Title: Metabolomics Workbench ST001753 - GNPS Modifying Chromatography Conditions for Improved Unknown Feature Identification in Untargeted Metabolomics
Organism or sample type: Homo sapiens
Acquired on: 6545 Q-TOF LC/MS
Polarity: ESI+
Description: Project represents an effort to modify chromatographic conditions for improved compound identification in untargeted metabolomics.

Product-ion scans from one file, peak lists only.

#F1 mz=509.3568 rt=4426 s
strong (>30%): 184.0722
medium (5-30%): 321.2302 146.9815 104.1070
weak (<5%): 491.3169 86.0946

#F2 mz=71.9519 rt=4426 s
strong (>30%): 71.9521 56.0493 55.0549 44.0502 42.0345
medium (5-30%): 70.0658 55.9571 54.9376 43.0409
weak (<5%): 54.1254

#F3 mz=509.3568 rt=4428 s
strong (>30%): 184.0723
medium (5-30%): 321.2250 104.1072
weak (<5%): 492.3521 473.3553 437.3419 427.3533 347.2482 347.2144 325.2530 251.1745 235.1711 166.0601 146.9806 123.1170 83.0863

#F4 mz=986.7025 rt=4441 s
strong (>30%): 544.3347
medium (5-30%): 545.3432 485.2631 480.3086 104.1052
weak (<5%): 105.1071

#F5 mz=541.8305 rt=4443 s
strong (>30%): 104.1070
medium (5-30%): 541.8286 511.7942 184.0717 105.1103
weak (<5%): 523.3566 505.3440 504.3432 339.2894 86.0968

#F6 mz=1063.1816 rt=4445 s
strong (>30%): 1063.1775 104.1067
medium (5-30%): 536.3673 523.3531
weak (<5%): 802.5048 801.9956 541.8342 522.3496 120.0320 60.0805

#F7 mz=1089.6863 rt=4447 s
strong (>30%): 1089.6831 544.3371
medium (5-30%): 1068.1367 1007.4954 568.3403 545.3392 522.3439 86.0960
weak (<5%): 1068.2019 987.5189 546.3630 184.0656 104.1052

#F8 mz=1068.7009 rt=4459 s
strong (>30%): 1068.6929 544.3348
medium (5-30%): 546.3416 545.3408 523.3618 522.3542 104.1069
weak (<5%): 547.3458

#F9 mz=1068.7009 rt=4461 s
strong (>30%): 1068.6943 545.3436 544.3347
medium (5-30%): 1036.1372 547.3399 547.2502 546.3432 522.3531 184.0702 104.1077
weak (<5%): 1007.2866 572.3580 532.3306 518.3181 497.3386 496.3270 486.2703 485.2619

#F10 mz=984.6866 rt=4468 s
strong (>30%): 544.3351
medium (5-30%): 545.3353 532.3339 518.3223 104.1062
weak (<5%): 594.3561

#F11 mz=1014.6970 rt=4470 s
strong (>30%): 532.3364
medium (5-30%): 545.3394 544.3342 533.3427 104.1064
weak (<5%): 1011.3204 130.0496

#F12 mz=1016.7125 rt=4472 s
strong (>30%): 532.3356
medium (5-30%): 544.3331 533.3377 104.1064
weak (<5%): 534.3395 522.3518 184.0690

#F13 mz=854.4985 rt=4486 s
strong (>30%): 854.4916 576.2742 104.1066
medium (5-30%): 764.4407 639.8497 577.2785 544.3263 520.2385 499.2633
weak (<5%): 844.4579 837.9095 823.5041 804.3782 785.3096 718.5095 576.7115 551.6664 530.2133 522.5997 519.2213 517.1907 516.2192 510.3478 502.1927 420.1152 369.3606 222.0871 195.0177

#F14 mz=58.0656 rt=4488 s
strong (>30%): 58.0663 42.0353

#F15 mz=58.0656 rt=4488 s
strong (>30%): 43.0425 42.0349
medium (5-30%): 42.5710

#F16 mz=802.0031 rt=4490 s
strong (>30%): 802.0033 104.1070
medium (5-30%): 541.3252 522.3542
weak (<5%): 541.8325 504.3421 502.3199 105.1098

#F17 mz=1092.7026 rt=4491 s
strong (>30%): 1092.7039 544.3373 104.1064
medium (5-30%): 942.5483 828.3707 570.3566 545.3425 522.3449
weak (<5%): 1090.0287 1069.1520 1061.6075 1051.5829 1049.6892 1024.6578 943.5604 802.0017 667.1986 640.6464 584.2691 572.3729 525.3582 523.3530 502.3235 486.2679 242.1434 146.9787

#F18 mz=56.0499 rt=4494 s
strong (>30%): 56.0496 41.0267
medium (5-30%): 40.0181

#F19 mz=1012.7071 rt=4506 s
strong (>30%): 546.3415 545.3396 544.3360
medium (5-30%): 1006.0057 788.9843 548.3457 548.2773 522.3474 504.3280 503.3322 502.3197 485.2616 104.1058 86.0948
weak (<5%): 943.9431 518.3226 502.2844

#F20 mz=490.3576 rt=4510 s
strong (>30%): 490.3562 447.2476
medium (5-30%): 448.2486 429.2362 327.2885
weak (<5%): 195.0030

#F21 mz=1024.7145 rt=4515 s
strong (>30%): 532.3367
medium (5-30%): 544.3321 533.3392 104.1064
weak (<5%): 534.3414

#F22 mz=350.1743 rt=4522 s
strong (>30%): 309.1493 307.1349
medium (5-30%): 315.2305 310.1512 308.1377 305.1140 239.0729 234.0700 225.0552 95.0838
weak (<5%): 277.1976 221.0670 206.1567 159.1157 154.9768 147.0785 113.0565

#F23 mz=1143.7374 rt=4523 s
strong (>30%): 1143.7238 504.3374
medium (5-30%): 1138.5646 1110.6488 1075.6898 1056.5718 1013.6929 985.6810 594.3499 572.3610 505.3400 416.2117 105.1066 104.1062
weak (<5%): 1140.0653 1108.6250 1107.6401 1079.6993 1022.4905 994.5648 829.6180 675.4726 554.3497 532.3419 510.3562 482.3569 342.2075 292.1253

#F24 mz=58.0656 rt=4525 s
strong (>30%): 58.0662 42.0347

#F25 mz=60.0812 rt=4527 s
strong (>30%): 45.0575 44.0499
weak (<5%): 60.0820

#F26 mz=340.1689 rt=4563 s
strong (>30%): 265.0861 238.0622 198.0331 170.0021 155.9860 141.9709
medium (5-30%): 306.1278 291.1000 279.1030 277.0905 253.0863 251.0692 239.0683 237.0530 226.0649 225.0559 224.0481 223.0394 219.0455 187.1151 180.0231 162.0096 154.0058 152.0264 113.9748 113.0695 109.9812 76.0392

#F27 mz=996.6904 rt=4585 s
strong (>30%): 546.3506
medium (5-30%): 547.3568 530.3558

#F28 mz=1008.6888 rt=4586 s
strong (>30%): 546.3517
medium (5-30%): 547.3555 527.3777 526.3738 525.3687 524.3682
weak (<5%): 257.7902 184.0703

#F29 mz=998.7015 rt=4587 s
strong (>30%): 546.3518
medium (5-30%): 584.7908 559.3472 548.3580 547.3559 530.3549 524.3682 488.2842 471.2779 104.1050
weak (<5%): 942.8821 560.3765 532.3713 518.3550 487.2735

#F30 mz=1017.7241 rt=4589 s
strong (>30%): 1017.7349
medium (5-30%): 546.3489 524.3696 510.3867 509.3824 508.3748 494.3607 184.0733 104.1076
weak (<5%): 999.0903 807.0214 805.5468 677.4255 627.4634 624.2642 613.4986 613.4645 611.4797 549.3550 548.3557 547.3536 532.3672 530.3536 525.3619 510.4432 494.3234 241.1040 105.1034

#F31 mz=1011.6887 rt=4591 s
strong (>30%): 546.3518
medium (5-30%): 547.3523 530.3563
weak (<5%): 531.3614

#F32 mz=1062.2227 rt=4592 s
strong (>30%): 1054.7206 1053.7184 546.3509 530.3566
medium (5-30%): 1055.7271 547.3564 531.3571 487.2794 104.1069
weak (<5%): 524.3717 471.2841

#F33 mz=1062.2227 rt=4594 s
strong (>30%): 1053.7195 546.3515 530.3567
medium (5-30%): 1055.7201 1054.7184 548.3573 547.3541 531.3617 524.3665 104.1057
weak (<5%): 487.2750 471.2829 71.0847

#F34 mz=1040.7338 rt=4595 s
strong (>30%): 1040.7336 546.3541 530.3570
medium (5-30%): 547.3547 532.3623 531.3594 508.3767 471.2837 104.1061
weak (<5%): 548.3613 518.3120

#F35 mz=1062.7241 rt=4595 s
strong (>30%): 546.3488 530.3575
medium (5-30%): 1055.7344 1054.7273 1053.7207 548.3586 547.3560 531.3557 524.3643 508.3661 488.2851 104.1073
weak (<5%): 1057.1873 1032.7413 1032.5988 1011.4015 1002.5261 627.4689 611.4781 595.3347 532.3578 524.2704 518.3110 509.3697 226.0108 86.0948

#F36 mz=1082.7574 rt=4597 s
strong (>30%): 546.3521 530.3537
medium (5-30%): 1082.7419 1081.2137 1062.1830 547.3530 544.3314 487.2785
weak (<5%): 815.4039 619.2709 532.3627 531.3588 508.3657

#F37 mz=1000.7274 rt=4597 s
strong (>30%): 546.3506 531.3621 530.3552
medium (5-30%): 929.9325 548.3553 547.3531 532.3605 516.3413 471.2889
weak (<5%): 533.3367 508.3762 464.3094 104.1065

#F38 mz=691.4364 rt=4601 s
strong (>30%): 691.4309 632.3558
medium (5-30%): 633.3614 619.5189 508.3640 476.3340 278.2148 270.0241 185.0760 184.0714 146.9810 104.1054 86.0950
weak (<5%): 659.3995 629.2847 620.5018 600.3361 578.3350 572.1135 515.3435 504.2456 434.1928 380.1853 331.1870 291.9095 279.2343 253.2227 173.0060

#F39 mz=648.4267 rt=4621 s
strong (>30%): 648.4291 184.0728
weak (<5%): 616.3794 616.2978 571.3222 403.1519 334.1618 186.0754 104.1062 69.0709

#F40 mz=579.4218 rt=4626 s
strong (>30%): 579.4176
medium (5-30%): 533.4036 532.3983 446.3607 339.2470 292.1897 121.0987
weak (<5%): 561.4244 561.3962 547.3580 462.3567 461.3789 429.2985 427.1618 407.3122 403.3502 391.2799 385.3105 356.1607 355.2285 285.1768 203.1769 194.1154 184.0727 114.0670 109.1035 104.1067 99.0791

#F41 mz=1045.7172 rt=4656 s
strong (>30%): 1045.7130 524.3690
medium (5-30%): 805.0192 627.4747 625.4537 547.3509 546.3544 525.3730 522.3525 105.1112 104.1063 86.0947
weak (<5%): 1032.6514 651.3715 625.4163 552.2657 536.3615 504.3342 338.2686

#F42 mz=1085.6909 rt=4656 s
strong (>30%): 1069.7136 547.3545 546.3516 104.1065
medium (5-30%): 1085.6838 1070.7155 562.3235 524.3653 487.2787
weak (<5%): 1071.7046 563.3295 548.3589 525.3685 370.3653 105.1090

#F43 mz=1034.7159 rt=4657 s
strong (>30%): 546.3526 525.3731
medium (5-30%): 1034.7091 1017.0279 547.3502 524.3673 511.3625 258.1067 248.1196 104.1056
weak (<5%): 696.3391 613.4565 574.3918 549.1194 548.3625 542.3160 518.3494 503.2624 184.0737

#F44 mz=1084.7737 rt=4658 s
strong (>30%): 546.3505
medium (5-30%): 1069.7164 548.3603 547.3533 104.1069
weak (<5%): 1070.7109 562.3221 524.3724 488.2737

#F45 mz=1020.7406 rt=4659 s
strong (>30%): 1020.7379
medium (5-30%): 627.4676 546.3465 530.3511 525.3712 524.3707 497.3803 496.3725 184.0708 104.1067
weak (<5%): 972.5060 923.0669 871.4124 810.0189 600.4691 599.4782 592.3254 562.3126 547.3589 547.0854 526.3889 526.2815 506.3557 497.8503 487.2728 479.3370 370.3594 105.1086

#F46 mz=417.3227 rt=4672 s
strong (>30%): 399.3242 399.2828 297.1999 287.1973 277.2107 269.1838 237.1785 231.1298 215.0137 175.1492 170.1097 159.1165 149.1289 149.0952 135.1161 121.1025 119.0862 111.1166 109.1003 107.0861 99.0809 93.0686 71.0857 69.0694 67.0543 57.0709 57.0332 43.0193

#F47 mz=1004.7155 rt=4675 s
strong (>30%): 546.3497
medium (5-30%): 1002.7985 928.9772 885.6184 547.3540 524.3679 104.1079
weak (<5%): 995.4434 993.0847 981.3517 981.1665 954.5192 942.1841 536.2905 519.3190 518.3221 129.1015 86.0963

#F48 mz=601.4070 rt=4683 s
strong (>30%): 601.4044 341.3030 184.0724
medium (5-30%): 421.2679 317.0613 185.0752 155.0082
weak (<5%): 583.3922 565.3099 342.3039 261.0384 98.9848 71.0861

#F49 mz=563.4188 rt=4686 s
strong (>30%): 563.4238
medium (5-30%): 545.4146 263.1252 104.1065
weak (<5%): 546.4174 545.3624 531.3616 527.3831 516.7739 505.2520 504.2522 481.4029 431.3102 429.3413 425.7484 418.3430 391.2772 345.2514 323.2580 320.2274 298.2526 298.1188 289.1447 192.0728 189.1247 123.1159 105.1092 100.1133

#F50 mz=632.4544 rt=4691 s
strong (>30%): 632.4550
medium (5-30%): 184.0721
weak (<5%): 623.4080 618.2454 614.5049 573.3194 561.3898 535.2102 515.4222 501.3117 456.3525 455.3342 433.2258 404.2081 377.2273 365.0694 354.2204 353.2272 339.2481 335.2054 335.1894 317.1950 243.2049 155.0101 138.0994 124.9362 100.1090 95.0860

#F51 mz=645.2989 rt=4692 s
strong (>30%): 645.2963 465.2315
medium (5-30%): 627.4212 586.3201 462.3265 286.9878
weak (<5%): 613.2590 581.2355 547.3621 494.2236 488.3379 466.2387 461.3107 399.2516 295.1022
